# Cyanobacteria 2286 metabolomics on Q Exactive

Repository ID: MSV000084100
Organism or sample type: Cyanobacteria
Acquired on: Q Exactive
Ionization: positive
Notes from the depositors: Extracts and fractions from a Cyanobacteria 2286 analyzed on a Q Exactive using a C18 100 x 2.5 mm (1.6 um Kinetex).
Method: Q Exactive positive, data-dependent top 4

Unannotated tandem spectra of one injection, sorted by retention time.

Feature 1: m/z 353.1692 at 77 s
Dominant, > 20 %: 253.1163
Intermediate, 5–20 %: 236.0907, 353.1698, 253.1406, 224.8472
Minor, ≤ 5 %: 349.2381, 280.7637, 259.9105, 62.8987, 66.9912
